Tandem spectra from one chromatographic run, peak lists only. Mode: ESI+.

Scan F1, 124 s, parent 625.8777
187.1063 7, 397.0457 4, 622.0267 30, 623.0294 100, 624.0369 26

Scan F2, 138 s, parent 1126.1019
144.0812 7, 146.0547 5, 159.0938 6, 188.0694 61, 189.0727 12, 205.0959 100, 206.1011 5, 922.0209 13, 923.0391 4

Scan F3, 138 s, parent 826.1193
188.0687 53, 189.0741 7, 205.0944 14, 622.0270 100, 623.0388 22, 624.0272 6

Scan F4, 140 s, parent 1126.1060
188.0689 60, 189.0715 9, 205.0961 100, 206.1042 13, 230.0762 5, 922.0098 14

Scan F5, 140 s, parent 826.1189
146.0585 12, 186.0767 5, 188.0693 47, 189.0748 5, 205.0958 24, 622.0298 100, 623.0397 11, 624.0356 7

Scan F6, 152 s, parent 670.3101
173.0446 5, 186.0747 5, 229.1553 6, 237.1185 6, 239.0962 4, 255.1261 5, 271.1279 7, 281.1117 23, 289.1365 11, 299.1210 100, 300.1289 11, 313.1371 6, 314.1372 6, 331.1483 17, 332.1567 8, 386.1593 9, 418.1775 26, 467.2225 6, 592.3002 6

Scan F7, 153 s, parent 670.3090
98.0615 4, 180.0650 7, 195.0783 18, 212.0951 4, 221.0922 11, 222.0794 5, 281.1124 22, 289.1393 12, 290.1491 4, 299.1205 100, 300.1248 12, 313.1409 10, 314.1379 6, 331.1499 37, 332.1512 6, 333.1542 5, 386.1536 6, 400.1691 4, 418.1803 40, 419.1904 5, 436.1841 6, 592.2913 11

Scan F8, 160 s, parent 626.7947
108.0445 9, 116.0726 8, 195.0806 9, 204.0865 9, 221.0914 12, 254.1052 9, 258.1270 9, 281.1124 22, 299.1214 100, 300.1261 11, 313.1415 13, 329.1296 8, 331.1460 23, 347.1505 8, 376.1623 8, 423.2159 8, 431.2014 7, 592.3024 9, 623.0161 9, 623.3344 12, 624.0289 16, 624.3585 8

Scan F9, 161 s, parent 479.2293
102.0556 4, 128.1057 5, 130.0872 6, 173.1297 13, 184.0731 100, 185.0734 7, 201.1221 11, 203.1026 6, 213.1299 4, 228.1303 5

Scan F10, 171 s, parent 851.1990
208.0624 12, 209.0626 8, 213.1223 6, 230.0418 100, 231.0446 15, 437.0952 9, 453.0672 5, 808.0011 6

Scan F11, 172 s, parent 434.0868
86.0982 11, 116.0701 4, 143.1214 4, 156.0732 5, 157.1340 7, 162.0547 46, 170.0582 6, 187.1446 23, 188.1433 5, 190.0483 23, 191.0531 6, 208.0586 53, 209.0611 11, 215.1370 7, 218.1402 4, 229.1077 4, 230.0409 100, 246.0033 4, 282.0256 27, 300.0347 7

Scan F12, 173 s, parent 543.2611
86.0986 9, 104.1088 7, 125.0015 4, 155.1181 4, 156.0823 5, 183.1105 8, 184.0727 100, 185.0774 6, 185.1263 5, 200.1379 23, 201.1152 4, 211.1486 7, 228.1349 11, 245.1025 7, 254.1082 4, 263.1392 5, 279.1100 5, 296.1009 4, 297.1483 5, 343.1544 4, 368.1959 5

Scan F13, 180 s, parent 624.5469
184.0729 39, 221.0916 5, 281.1096 6, 289.1359 4, 299.1217 23, 331.1467 5, 622.0285 100, 623.0320 18

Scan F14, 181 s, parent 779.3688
134.0595 8, 147.0714 9, 210.1086 8, 219.1354 7, 233.0931 7, 239.1019 8, 247.1312 6, 280.1306 7, 281.1107 13, 282.1098 14, 285.1375 6, 289.1390 11, 299.1236 51, 331.1482 11, 356.1837 6, 386.1559 27, 400.1656 7, 418.1783 100, 419.1823 26, 490.2474 6, 650.3090 6, 779.3702 38

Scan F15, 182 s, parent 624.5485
184.0732 21, 281.1142 5, 299.1233 8, 622.0320 100, 622.3546 8, 623.0312 14

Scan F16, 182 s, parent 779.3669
84.0407 10, 116.0719 11, 147.0778 16, 181.0600 12, 200.0999 10, 219.1272 10, 236.1025 10, 239.1005 11, 282.1164 11, 289.1372 22, 299.1285 30, 313.1225 18, 330.1172 11, 331.1557 18, 338.1140 9, 386.1497 22, 387.1813 11, 400.1655 11, 418.1818 100, 419.1711 19, 747.3641 19, 779.3644 34

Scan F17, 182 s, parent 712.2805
130.0862 5, 166.0871 6, 184.0730 4, 200.1362 6, 204.0889 6, 213.1648 4, 226.1182 5, 330.1174 47, 331.1212 11, 348.1309 100, 349.1302 20, 368.1336 5

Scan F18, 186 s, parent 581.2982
136.0759 8, 166.0827 8, 174.0950 10, 184.0718 40, 185.0580 10, 185.0951 9, 186.0717 9, 202.0820 55, 207.1147 8, 215.1371 10, 231.0967 10, 258.1470 8, 263.1370 9, 273.1183 100, 284.1700 8, 290.1191 8, 299.1189 10, 333.1633 7, 392.1956 12, 420.1892 15, 457.2735 10, 579.2791 8

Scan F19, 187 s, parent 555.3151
100.0763 79, 116.0724 28, 120.0824 17, 130.0518 10, 155.1125 15, 159.0769 9, 171.1486 22, 172.1537 10, 173.1273 18, 198.0855 9, 200.1144 12, 201.1223 14, 209.0967 11, 215.1362 9, 271.2111 10, 294.2155 11, 421.2151 24, 422.2225 9, 439.2208 13, 537.3056 100, 538.3038 36, 555.3206 70

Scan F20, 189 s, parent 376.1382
99.0468 8, 102.0556 8, 120.0802 9, 136.0759 8, 146.0626 7, 151.0482 6, 157.0653 6, 159.0908 7, 172.0862 62, 173.0875 6, 185.0874 10, 190.0990 8, 198.0671 16, 200.0815 11, 216.0757 36, 217.0756 11, 235.0754 8, 243.0857 100, 253.0840 10, 255.0998 9, 269.1185 6, 295.0961 7

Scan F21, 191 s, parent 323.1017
144.0447 13, 162.0553 100, 163.0575 11

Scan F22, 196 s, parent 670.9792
125.0558 11, 175.0747 14, 184.0718 42, 193.0816 12, 200.1362 14, 204.0826 11, 215.1380 9, 227.1037 9, 228.1281 8, 257.1167 9, 299.1257 100, 300.1282 23, 317.1383 65, 318.1408 25, 329.1796 9, 335.1430 21, 336.1404 10, 418.1724 13, 440.2715 11, 472.2394 10, 556.2963 17, 669.3845 10

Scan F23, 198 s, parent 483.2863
125.0710 24, 136.0763 25, 169.1319 31, 185.0910 100, 186.0886 23, 187.1459 32, 195.0765 24, 197.1260 59, 206.1129 27, 213.0856 26, 270.1027 19, 294.1728 26, 294.1948 26, 296.1216 100, 314.1331 72, 322.1756 19, 393.2482 30, 394.2497 20, 411.2611 19, 442.2621 34, 442.2974 58, 481.2535 36

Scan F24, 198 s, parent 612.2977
120.0804 12, 134.0604 7, 147.0770 7, 180.0617 14, 195.0759 11, 201.1255 10, 213.1257 7, 221.0925 12, 239.1074 8, 281.1129 46, 282.1134 13, 289.1380 13, 299.1211 100, 300.1268 21, 313.1418 11, 330.1685 9, 331.1449 14, 386.1512 13, 397.2447 8, 418.1755 41, 419.1737 9, 436.1907 13

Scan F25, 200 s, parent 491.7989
86.0973 32, 110.0722 11, 129.1030 10, 136.0761 8, 147.1151 16, 199.1795 100, 200.1802 17, 226.1159 8, 227.1744 95, 229.1981 13, 260.1974 17, 265.0822 15, 266.0823 8, 270.1067 8, 279.1331 43, 298.2116 16, 355.1641 17, 408.1967 8, 426.1921 20, 450.2385 9, 464.2494 13, 489.2690 8

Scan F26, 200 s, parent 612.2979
173.1262 7, 180.0649 13, 195.0730 7, 221.0889 11, 239.1016 10, 247.1296 6, 257.1154 6, 267.0794 5, 281.1096 24, 282.1146 8, 289.1397 20, 299.1213 100, 300.1287 17, 313.1341 11, 317.1398 6, 331.1483 27, 332.1513 6, 355.1145 6, 386.1533 13, 418.1779 52, 419.1760 8, 436.1867 8

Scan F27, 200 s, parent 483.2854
136.0763 13, 143.1152 6, 147.1117 6, 185.0930 10, 195.1084 5, 197.1236 5, 200.1454 5, 201.1165 9, 203.0994 6, 206.1145 6, 215.1400 11, 221.0947 5, 251.1193 14, 252.1269 5, 253.1402 100, 254.1433 13, 286.1350 5, 294.1755 10, 296.1216 8, 312.1680 5, 314.1358 5, 481.2652 5

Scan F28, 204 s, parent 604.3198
136.0742 22, 150.0933 23, 180.1017 20, 181.1031 22, 198.1158 22, 201.1209 17, 206.1197 100, 207.1187 17, 229.1547 23, 236.1148 33, 265.1476 20, 275.1750 31, 277.1874 21, 289.1945 27, 349.2004 24, 384.2284 19, 425.2457 19, 454.2703 37, 520.2799 43, 521.2828 20, 550.2928 24, 604.3152 30

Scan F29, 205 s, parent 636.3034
120.0822 10, 147.0751 7, 157.1334 53, 158.1360 5, 185.1280 100, 185.1631 8, 186.1322 14, 215.1392 6, 219.1448 14, 239.1755 5, 243.1300 6, 247.1417 18, 284.1957 59, 285.1960 5, 431.2567 7, 432.2661 6, 456.2507 4, 496.1856 4, 513.2059 6, 613.2704 5, 634.3333 5, 636.3126 5

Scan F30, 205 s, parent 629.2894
146.0827 26, 174.0770 13, 215.1029 41, 215.1322 12, 217.1087 17, 235.1057 17, 257.1106 100, 258.1200 24, 265.1088 15, 281.1081 17, 288.1555 14, 289.1404 17, 291.1526 11, 343.1598 12, 355.1104 13, 376.1670 12, 417.2294 11, 418.1844 39, 419.1819 15, 578.2932 16, 610.3774 11, 627.3181 13

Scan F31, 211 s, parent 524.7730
102.0559 18, 129.1038 100, 157.0970 56, 173.1265 18, 175.1174 34, 185.1620 16, 197.1211 20, 201.1225 28, 211.1424 23, 227.1043 17, 229.1506 21, 243.1339 16, 257.1148 23, 279.1354 14, 281.1069 21, 293.1219 15, 299.1273 21, 326.1580 15, 341.1034 17, 383.1516 15, 412.1738 18, 435.2720 42

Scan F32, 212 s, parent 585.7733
126.0582 12, 128.0718 12, 146.0789 13, 154.0502 11, 197.0902 14, 198.0733 14, 198.1074 13, 215.1011 51, 215.1390 11, 216.1037 12, 235.1071 19, 243.1236 12, 257.1125 100, 258.1129 20, 289.1383 14, 299.1219 56, 331.1466 40, 332.1190 12, 333.1296 11, 349.1576 15, 350.1345 13, 351.1461 11

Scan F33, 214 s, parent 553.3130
129.1018 12, 136.0730 21, 157.1296 18, 159.0907 11, 159.1112 100, 185.1267 22, 185.1671 13, 187.1076 42, 187.1444 15, 201.1281 12, 203.1059 11, 213.1168 12, 228.1324 13, 229.1512 9, 235.0997 10, 237.1218 14, 263.1362 10, 274.1050 10, 337.1838 9, 342.2035 11, 432.2829 17, 551.2736 16

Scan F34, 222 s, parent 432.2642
86.0990 18, 120.0803 19, 129.1041 25, 130.0869 15, 136.0761 100, 147.1122 43, 159.0890 31, 169.1372 12, 185.1648 12, 187.1074 38, 201.1261 15, 213.1587 13, 215.1072 22, 216.1194 42, 249.1579 39, 259.1064 13, 260.1975 51, 279.0939 34, 328.1838 22, 373.2774 14, 378.1621 33, 430.2405 16

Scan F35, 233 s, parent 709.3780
116.0705 6, 136.0700 7, 147.1143 8, 171.1125 6, 180.1042 9, 200.1497 6, 201.1197 6, 202.0811 6, 229.1501 5, 250.1432 13, 263.1408 10, 267.1688 34, 284.1329 6, 293.1230 7, 398.1945 15, 415.2272 6, 443.2144 21, 586.1871 6, 689.3248 6, 691.3647 6, 692.3721 5, 709.3780 100

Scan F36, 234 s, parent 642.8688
86.0965 17, 136.0746 25, 184.1097 36, 187.1417 37, 195.0753 23, 212.1020 100, 213.1079 25, 215.1358 21, 272.1702 25, 295.1373 77, 296.1325 23, 312.1881 20, 313.1485 50, 322.1775 16, 381.2091 18, 408.2236 68, 409.2202 37, 426.2337 30, 427.2341 18, 572.2693 19, 589.3016 19, 642.8712 21

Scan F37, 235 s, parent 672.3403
173.1280 100, 201.1233 51, 202.0788 15, 202.1243 13, 263.1379 16, 267.1742 22, 271.1033 8, 274.1019 8, 288.1445 8, 289.1129 8, 315.1259 14, 329.1444 10, 333.2080 8, 343.1616 24, 347.2315 11, 360.1531 10, 403.1470 12, 425.1120 8, 443.2140 32, 489.2305 18, 670.3609 11, 672.3382 9

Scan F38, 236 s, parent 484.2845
91.0528 6, 95.0624 7, 107.0488 6, 110.0719 13, 111.0576 6, 120.0809 11, 149.0621 5, 156.0775 26, 163.0833 5, 166.0852 5, 180.1026 12, 197.1324 7, 205.1385 6, 206.1161 100, 207.1191 16, 277.1913 13, 317.1218 5, 318.2131 23, 319.2099 10, 336.2284 24, 337.2268 6, 438.2955 17

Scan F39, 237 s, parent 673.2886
180.1008 4, 228.1325 5, 343.1642 38, 344.1726 97, 345.1762 16, 468.2523 6, 469.2549 27, 470.2565 8, 548.2058 29, 549.2089 7, 673.2921 100

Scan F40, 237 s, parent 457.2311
107.0510 22, 110.0676 4, 126.0537 5, 126.0912 24, 143.1176 8, 144.1009 17, 149.0609 6, 173.1291 4, 175.0781 4, 175.1192 4, 180.0993 14, 206.1165 100, 207.1218 13, 291.1718 9, 292.1637 7, 309.1798 18, 310.1876 5

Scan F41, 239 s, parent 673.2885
184.0706 6, 343.1636 39, 344.1698 100, 345.1752 19, 468.2484 6, 469.2504 25, 470.2513 4, 548.2032 24, 549.2060 12, 550.2007 5, 673.2861 94

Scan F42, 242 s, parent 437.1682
105.0338 9, 149.0606 21, 171.1223 4, 180.1010 7, 181.0480 4, 306.0463 8, 316.0605 6, 317.0615 5, 318.0641 7, 321.0746 4, 335.0469 5, 346.0615 4, 348.0370 5, 348.0801 4, 349.0674 14, 350.0701 4, 351.0808 4, 366.0942 7, 367.0771 4, 378.0951 100, 379.1049 20, 420.1464 22

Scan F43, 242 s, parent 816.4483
86.1017 7, 136.0787 9, 169.1308 8, 197.1262 17, 229.1194 7, 229.1535 100, 246.1252 7, 261.1535 10, 265.1151 7, 293.1098 27, 342.2034 8, 364.1614 6, 388.1469 7, 390.1658 6, 392.1739 10, 425.2761 27, 489.2273 10, 489.3113 7, 490.2561 8, 560.3043 9, 588.3018 17, 589.3109 8

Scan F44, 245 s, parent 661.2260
196.1329 9, 249.0879 6, 267.0983 18, 295.0953 100, 296.0983 22, 313.1044 9, 333.1776 15, 334.1786 5, 341.1416 7

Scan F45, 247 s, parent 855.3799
136.0745 10, 180.1050 9, 197.1282 9, 233.0748 9, 236.1240 8, 301.1497 9, 303.1720 7, 315.1378 13, 323.0883 33, 324.0965 7, 333.1608 7, 333.1837 9, 439.1821 27, 440.2008 10, 441.1900 10, 466.2922 8, 479.1861 10, 575.2343 15, 576.2439 14, 603.2304 100, 604.2312 17, 855.3772 14

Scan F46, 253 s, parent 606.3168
107.0489 6, 120.0813 5, 206.1171 100, 207.1189 14, 222.1111 5, 277.1892 49, 278.1913 6, 293.1914 6, 359.1574 13, 440.2524 50, 441.2486 12, 442.2534 7, 458.2625 29, 459.2708 8, 466.2360 6, 606.3254 5

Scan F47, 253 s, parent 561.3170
120.0857 10, 141.1008 10, 183.1471 25, 187.1435 100, 188.1445 15, 192.1010 31, 192.1334 9, 215.1378 65, 228.1196 12, 229.1522 20, 231.1748 8, 263.1393 56, 264.1496 8, 303.1776 10, 305.1821 32, 333.1812 29, 340.1784 9, 340.2004 9, 341.1861 12, 362.2068 12, 446.2678 17, 447.2599 10

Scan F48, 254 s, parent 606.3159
206.1167 100, 207.1194 12, 222.1145 6, 234.1109 5, 236.1255 11, 277.1895 54, 278.1938 9, 293.1847 7, 294.1870 4, 359.1560 4, 440.2537 40, 441.2497 15, 442.2563 7, 458.2628 29, 459.2690 13, 606.3151 6

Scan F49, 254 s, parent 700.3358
86.0974 6, 116.0692 8, 136.0808 7, 171.1165 6, 176.1095 7, 180.0999 16, 211.1452 7, 233.1671 8, 271.1411 8, 299.1738 9, 408.1525 12, 410.1713 8, 450.1728 100, 451.1722 61, 452.1788 14, 573.2405 23, 574.2461 20, 575.2564 20, 576.2630 17, 577.2613 6, 698.3206 51, 700.3372 70

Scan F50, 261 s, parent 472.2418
124.0777 5, 168.0663 6, 180.1017 100, 181.1051 10, 303.1649 7, 347.1614 11

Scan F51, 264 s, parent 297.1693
96.0835 14, 107.0482 10, 110.0607 26, 124.0766 45, 125.0828 18, 126.0901 21, 136.0759 15, 164.0704 35, 165.0755 8, 180.1002 13, 211.1226 21, 212.1274 13, 225.1364 18, 239.1502 6, 269.1332 8, 270.1373 9, 271.1413 24, 272.1484 8, 283.1403 15, 284.1454 12, 285.1573 100, 286.1613 22

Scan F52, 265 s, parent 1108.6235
209.0766 6, 234.1516 6, 247.1486 6, 263.1358 8, 331.1003 6, 434.6696 8, 444.2304 9, 451.2371 6, 523.3091 6, 591.3206 75, 592.3171 19, 593.2172 7, 593.3329 100, 594.3339 48, 595.3497 14, 615.3060 8, 620.2601 8, 650.2817 6, 761.8505 8, 861.4434 6, 1047.8204 6, 1105.2134 6

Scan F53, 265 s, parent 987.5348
344.1758 4, 591.3156 58, 592.3146 14, 593.3310 100, 594.3376 46, 595.3395 6, 615.3284 4

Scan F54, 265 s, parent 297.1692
96.0835 10, 107.0505 21, 110.0626 31, 124.0763 74, 125.0841 27, 126.0897 27, 136.0747 13, 164.0699 50, 166.0858 9, 180.1002 7, 206.1191 17, 211.1208 29, 212.1286 19, 225.1363 20, 226.1353 6, 269.1273 7, 270.1341 12, 271.1429 17, 282.1350 7, 283.1415 8, 285.1577 100, 286.1588 17

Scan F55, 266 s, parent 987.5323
84.0475 5, 187.1074 5, 226.0118 4, 271.1893 4, 343.1602 4, 374.2538 5, 397.2249 5, 435.2287 5, 591.3171 68, 592.3228 30, 593.1571 6, 593.3351 100, 594.3325 39, 595.3425 26, 596.3303 4, 686.3484 5

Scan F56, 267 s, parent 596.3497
343.1634 41, 344.1700 100, 345.1757 74, 346.1792 13, 468.2477 15, 469.2526 16, 470.2627 71, 471.2661 21, 593.3299 16, 594.3337 13, 596.3487 13

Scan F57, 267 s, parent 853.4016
137.0632 13, 253.1594 12, 263.1398 24, 315.1362 21, 323.0916 84, 324.0933 15, 353.2443 15, 371.2505 13, 372.2620 15, 422.1535 29, 439.1856 46, 440.1872 19, 463.1801 15, 494.2026 16, 559.2368 19, 585.2178 18, 587.2358 90, 588.2433 37, 589.2413 20, 617.2497 100, 618.2507 31, 853.3917 24

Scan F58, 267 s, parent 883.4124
250.1425 7, 267.1715 6, 315.1323 8, 323.0891 35, 324.0926 8, 422.1579 6, 439.1824 26, 440.1913 9, 493.1990 12, 494.1910 4, 589.2523 17, 590.2560 7, 617.2486 100, 618.2506 37, 619.2584 7, 883.4124 7

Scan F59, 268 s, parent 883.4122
137.0599 4, 250.1426 4, 267.1688 6, 298.1087 4, 315.1307 11, 323.0903 58, 324.0934 12, 422.1547 11, 437.1694 5, 439.1845 31, 440.1901 12, 493.1960 12, 494.1987 5, 589.2508 16, 590.2561 7, 615.2313 10, 616.2253 5, 617.2470 100, 618.2510 39, 619.2528 10, 883.4084 6

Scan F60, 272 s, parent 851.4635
169.0959 13, 177.0504 8, 180.0993 7, 235.1011 11, 245.1763 11, 282.1805 30, 292.1221 11, 373.1808 7, 411.2029 12, 413.2735 100, 414.2759 27, 439.1862 10, 536.2449 8, 587.2385 7, 588.2499 11, 607.2755 7, 608.2783 11, 617.2445 15, 720.3645 14, 722.3716 10, 808.0048 15, 851.4630 46

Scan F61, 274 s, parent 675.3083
180.1005 76, 181.1042 6, 303.1649 7, 383.1230 100, 384.1257 23, 385.1098 4, 470.2619 22, 471.2711 5, 673.2868 4

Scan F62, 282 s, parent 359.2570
93.0689 6, 95.0885 6, 97.1014 5, 119.0834 7, 125.0948 4, 129.0597 4, 131.0775 5, 135.1061 5, 137.0611 6, 169.0973 6, 173.1264 5, 180.0616 5, 180.1080 7, 184.2058 46, 185.2105 9, 200.1991 8, 202.2159 100, 203.2236 12, 253.1898 5

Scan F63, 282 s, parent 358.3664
97.1016 2, 133.1019 2, 184.2048 12, 185.2070 3, 200.1983 4, 202.2152 36, 203.2212 3, 358.3636 100

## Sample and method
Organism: Mus musculus
Mass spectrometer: maXis 4G
Preparation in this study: Samples extracted with methanol-water (7:3) with sulfadimethoxine internal standard; reverse phase C18 LC-MS on a maXis qTOF, positive electrospray.
Treatment: glycocholic acid gavage
Material: feces
Extract: methanol-water (7:3)
Data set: Bile acids gavage experiment
